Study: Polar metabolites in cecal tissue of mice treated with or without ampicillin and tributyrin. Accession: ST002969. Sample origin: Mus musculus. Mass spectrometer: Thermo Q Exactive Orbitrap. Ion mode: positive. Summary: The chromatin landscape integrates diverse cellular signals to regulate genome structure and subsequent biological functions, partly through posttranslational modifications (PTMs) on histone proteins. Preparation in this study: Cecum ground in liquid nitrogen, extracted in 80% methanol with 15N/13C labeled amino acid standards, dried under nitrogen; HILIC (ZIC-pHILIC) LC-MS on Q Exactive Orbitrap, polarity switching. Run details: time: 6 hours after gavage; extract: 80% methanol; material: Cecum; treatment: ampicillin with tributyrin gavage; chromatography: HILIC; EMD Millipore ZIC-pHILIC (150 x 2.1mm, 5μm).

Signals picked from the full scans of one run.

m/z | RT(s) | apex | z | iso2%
753.540 | 112 | 1.1e6 | 1 | 19
469.271 | 112 | 1.1e6 | 1 | -
718.537 | 114 | 1.5e7 | 1 | -
720.553 | 114 | 1.1e7 | 1 | 10
746.568 | 114 | 8.0e6 | 1 | 24
742.537 | 114 | 6.6e6 | 1 | -
770.569 | 114 | 5.3e6 | 1 | -
849.505 | 114 | 4.8e6 | 1 | 25
867.516 | 114 | 4.7e6 | 1 | 23
838.558 | 114 | 4.0e6 | 1 | 24
836.542 | 114 | 3.9e6 | 1 | -
701.511 | 114 | 3.6e6 | 1 | -
768.553 | 114 | 3.4e6 | 1 | -
627.535 | 114 | 3.3e6 | 1 | -
549.487 | 114 | 2.6e6 | - | -
692.522 | 114 | 2.2e6 | 1 | 15
703.526 | 114 | 2.1e6 | 1 | 15
600.506 | 114 | 1.9e6 | - | -
716.522 | 114 | 1.8e6 | 1 | -
625.519 | 114 | 1.8e6 | 1 | -
821.531 | 114 | 1.7e6 | 1 | 21
725.510 | 114 | 1.6e6 | 1 | -
819.516 | 114 | 1.6e6 | 1 | -
729.541 | 114 | 1.5e6 | - | -
831.495 | 114 | 1.4e6 | 1 | -
623.504 | 114 | 1.4e6 | 1 | -
801.505 | 114 | 1.3e6 | - | -
860.542 | 114 | 1.1e6 | 1 | -
727.525 | 114 | 1.1e6 | 1 | -
575.503 | 116 | 1.3e7 | 1 | -
603.534 | 116 | 6.9e6 | - | -
605.550 | 116 | 1.8e6 | 1 | -
803.520 | 116 | 1.3e6 | 1 | 22
385.273 | 117 | 6.2e6 | 1 | 3
337.274 | 117 | 1.7e6 | 1 | -
339.289 | 117 | 1.5e6 | 1 | 3
599.503 | 119 | 4.6e6 | - | -
604.538 | 119 | 3.1e6 | - | -
573.487 | 119 | 1.5e6 | - | -
764.545 | 119 | 1.1e6 | 1 | -
